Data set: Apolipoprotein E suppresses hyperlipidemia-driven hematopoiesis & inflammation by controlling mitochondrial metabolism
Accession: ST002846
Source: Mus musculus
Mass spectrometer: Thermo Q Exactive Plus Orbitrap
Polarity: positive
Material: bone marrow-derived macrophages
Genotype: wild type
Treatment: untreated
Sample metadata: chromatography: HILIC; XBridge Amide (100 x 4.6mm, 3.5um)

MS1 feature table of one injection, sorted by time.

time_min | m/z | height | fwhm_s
14.42 | 180.978 | 1.1e5 | 129
14.42 | 200.074 | 9.7e4 | 177
14.42 | 84.057 | 7.4e4 | 26
14.44 | 225.072 | 4.9e5 | 35
14.44 | 206.027 | 2.8e5 | 35
14.44 | 567.940 | 1.7e5 | 25
14.44 | 589.008 | 1.4e5 | 13
14.44 | 185.059 | 9.5e4 | 34
14.44 | 573.949 | 9.2e4 | 17
14.47 | 114.066 | 1.4e6 | 22
14.47 | 175.111 | 1.1e6 | 7
14.47 | 351.158 | 4.2e5 | 202
14.47 | 551.968 | 3.8e5 | 17
14.47 | 224.088 | 2.3e5 | 35
14.47 | 508.017 | 2.0e5 | 17
14.47 | 425.044 | 1.5e5 | 28
14.47 | 190.143 | 1.5e5 | 34
14.47 | 190.107 | 1.4e5 | 15
14.47 | 338.174 | 1.2e5 | 73
14.47 | 193.118 | 1.1e5 | 178
14.47 | 428.286 | 8.7e4 | 13
14.47 | 366.169 | 8.1e4 | 19
14.47 | 87.092 | 8.0e4 | 25
14.47 | 170.093 | 7.0e4 | 49
14.47 | 228.105 | 6.2e4 | 100
14.47 | 189.123 | 5.9e4 | 10
14.47 | 631.018 | 5.9e4 | 17
14.50 | 525.029 | 1.8e6 | 22
14.50 | 242.642 | 8.9e5 | 12
14.50 | 570.998 | 8.3e5 | 17
14.50 | 206.077 | 8.0e5 | 34
14.50 | 545.959 | 6.1e5 | 24
14.50 | 484.276 | 5.7e5 | 12
14.50 | 166.051 | 3.3e5 | 27
14.50 | 324.158 | 2.5e5 | 29
14.50 | 184.045 | 2.4e5 | 35
14.50 | 444.031 | 2.3e5 | 22
14.50 | 589.992 | 1.9e5 | 20
14.50 | 586.976 | 1.6e5 | 17
14.50 | 187.058 | 1.6e5 | 13
14.50 | 260.186 | 1.5e5 | 20
14.50 | 506.278 | 1.4e5 | 29
14.50 | 214.647 | 1.2e5 | 19
14.50 | 223.058 | 1.2e5 | 37
14.50 | 180.105 | 1.2e5 | 125
14.50 | 243.074 | 8.8e4 | 25
14.50 | 218.033 | 8.0e4 | 39
14.50 | 218.186 | 7.3e4 | 42
14.50 | 260.045 | 7.2e4 | 25
14.50 | 365.157 | 6.6e4 | 52
14.50 | 278.955 | 6.5e4 | 95
14.50 | 226.048 | 6.5e4 | 27
14.50 | 380.184 | 6.2e4 | 29
14.50 | 396.198 | 6.1e4 | 17
14.50 | 136.097 | 5.8e4 | 30
14.50 | 102.066 | 5.7e4 | 24
14.53 | 175.128 | 6.0e5 | 12
14.53 | 170.129 | 3.8e5 | 328
14.53 | 179.128 | 3.1e5 | 18
14.53 | 260.183 | 2.0e5 | 18
14.53 | 294.173 | 2.0e5 | 236
14.53 | 196.004 | 1.7e5 | 22
14.53 | 546.999 | 1.6e5 | 17
14.53 | 551.951 | 1.2e5 | 15
14.53 | 268.163 | 7.9e4 | 15
14.53 | 435.179 | 7.8e4 | 19
14.53 | 322.168 | 7.7e4 | 248
14.53 | 83.058 | 7.3e4 | 194
14.53 | 227.070 | 7.0e4 | 42
14.53 | 282.179 | 6.9e4 | 20
14.53 | 393.168 | 6.1e4 | 185
14.53 | 223.008 | 5.9e4 | 89
14.53 | 314.171 | 5.8e4 | 37
14.53 | 262.147 | 5.7e4 | 175
14.53 | 372.347 | 5.6e4 | 31
14.56 | 116.071 | 1.7e6 | 19
14.56 | 261.194 | 1.9e5 | 17
14.56 | 219.083 | 1.7e5 | 25
14.56 | 124.024 | 1.3e5 | 35
14.56 | 324.183 | 9.2e4 | 116
14.56 | 174.149 | 9.0e4 | 30
14.56 | 508.041 | 8.9e4 | 29
14.56 | 200.997 | 8.8e4 | 22
14.56 | 349.230 | 8.7e4 | 22
14.56 | 201.072 | 8.0e4 | 19
14.56 | 102.074 | 7.1e4 | 182
14.56 | 589.922 | 6.9e4 | 13
14.56 | 189.069 | 6.4e4 | 24
14.56 | 98.071 | 6.4e4 | 111
14.56 | 247.210 | 5.9e4 | 64
14.56 | 257.110 | 5.9e4 | 23
14.56 | 73.076 | 5.8e4 | 52
14.58 | 176.116 | 1.7e6 | 35
14.58 | 175.127 | 9.0e5 | 27
14.58 | 175.125 | 6.4e5 | 20
14.58 | 682.113 | 4.9e5 | 17
14.58 | 199.999 | 2.3e5 | 32
14.58 | 260.211 | 2.0e5 | 17
14.58 | 175.203 | 2.0e5 | 22
14.58 | 199.001 | 1.5e5 | 35
14.58 | 175.134 | 1.5e5 | 28
14.58 | 260.209 | 1.3e5 | 17
14.58 | 235.057 | 1.2e5 | 25
14.58 | 274.274 | 6.9e4 | 69
14.58 | 314.113 | 6.3e4 | 17
14.58 | 409.183 | 6.1e4 | 90
14.61 | 70.065 | 2.5e5 | 22
14.61 | 175.095 | 1.1e5 | 18
14.67 | 213.075 | 5.0e5 | 27
14.67 | 177.123 | 4.5e5 | 30
14.67 | 130.097 | 4.1e5 | 35
14.67 | 558.159 | 2.9e5 | 13
14.67 | 684.253 | 1.6e5 | 12
14.67 | 189.151 | 1.0e5 | 15
14.67 | 189.168 | 1.0e5 | 17
14.67 | 151.626 | 9.4e4 | 22
14.67 | 157.108 | 6.6e4 | 32
14.67 | 704.089 | 6.0e4 | 15
14.67 | 689.209 | 5.8e4 | 8
14.67 | 580.142 | 5.7e4 | 7
14.70 | 175.113 | 7.9e5 | 32
14.70 | 158.092 | 3.4e5 | 32
14.70 | 198.104 | 1.2e5 | 25
14.70 | 190.156 | 8.3e4 | 22
14.70 | 165.114 | 8.1e4 | 206
14.72 | 116.071 | 1.5e6 | 22
14.72 | 744.081 | 5.9e5 | 10
14.72 | 70.065 | 2.4e5 | 10
14.72 | 60.064 | 9.8e4 | 173
14.75 | 175.147 | 1.4e5 | 12
14.75 | 766.061 | 1.2e5 | 7
14.75 | 130.080 | 6.1e4 | 20
14.78 | 147.105 | 3.1e5 | 22
14.78 | 191.139 | 6.3e4 | 34
14.81 | 676.088 | 1.4e5 | 12
14.81 | 640.044 | 9.4e4 | 10
14.81 | 378.114 | 5.7e4 | 13
14.84 | 147.119 | 5.5e5 | 20
14.84 | 147.168 | 3.7e5 | 30
14.84 | 147.104 | 1.8e5 | 17
14.84 | 245.081 | 1.5e5 | 17
14.84 | 130.091 | 1.3e5 | 18
14.84 | 211.273 | 6.7e4 | 15
14.86 | 191.077 | 6.2e5 | 13
14.86 | 654.107 | 5.8e5 | 15
14.86 | 148.110 | 5.8e5 | 23
14.86 | 129.139 | 3.5e5 | 88
14.86 | 229.103 | 2.2e5 | 15
14.86 | 207.051 | 2.0e5 | 15
14.86 | 175.201 | 1.7e5 | 20
14.86 | 286.107 | 1.4e5 | 15
14.86 | 288.132 | 1.4e5 | 15
14.86 | 169.094 | 1.2e5 | 12
14.86 | 183.110 | 1.1e5 | 15
14.86 | 112.112 | 7.5e4 | 73
14.86 | 359.163 | 6.2e4 | 8
14.86 | 101.107 | 6.1e4 | 27
14.89 | 147.107 | 5.6e5 | 22
14.89 | 147.108 | 4.8e5 | 20
14.89 | 147.121 | 1.8e5 | 18
14.89 | 147.092 | 1.3e5 | 22
14.89 | 130.081 | 1.3e5 | 15
14.89 | 161.120 | 9.7e4 | 17
14.89 | 119.118 | 7.8e4 | 32
14.89 | 147.162 | 7.5e4 | 46
14.92 | 556.137 | 1.8e5 | 10
14.92 | 147.048 | 1.3e5 | 20
14.95 | 84.081 | 8.6e5 | 27
14.95 | 147.118 | 2.9e5 | 25
14.95 | 161.121 | 2.1e5 | 13
14.95 | 162.126 | 1.5e5 | 19
14.95 | 161.135 | 1.2e5 | 19
14.95 | 147.133 | 1.1e5 | 23
14.95 | 175.037 | 1.0e5 | 12
14.95 | 147.122 | 8.8e4 | 20
14.95 | 679.102 | 6.2e4 | 15
14.98 | 118.086 | 1.7e6 | 98
14.98 | 129.102 | 1.4e6 | 29
14.98 | 369.249 | 7.3e5 | 18
14.98 | 161.136 | 1.8e5 | 17
14.98 | 759.262 | 1.5e5 | 10
14.98 | 147.135 | 9.5e4 | 10
14.98 | 473.135 | 7.4e4 | 13
14.98 | 483.248 | 6.3e4 | 12
14.98 | 185.129 | 6.1e4 | 18
14.98 | 370.208 | 5.9e4 | 71
15.00 | 635.140 | 1.6e6 | 12
15.00 | 68.128 | 7.9e5 | 7
15.00 | 175.109 | 6.5e5 | 12
15.00 | 194.118 | 4.9e5 | 243
15.00 | 651.114 | 4.9e5 | 12
15.00 | 301.187 | 2.2e5 | 13
15.00 | 190.107 | 1.6e5 | 8
15.00 | 309.129 | 1.6e5 | 13
15.00 | 68.239 | 1.4e5 | 7
15.00 | 252.144 | 1.3e5 | 15
15.00 | 669.078 | 1.2e5 | 12
15.00 | 258.110 | 1.1e5 | 12
15.00 | 147.177 | 1.0e5 | 15
15.00 | 175.203 | 8.4e4 | 15
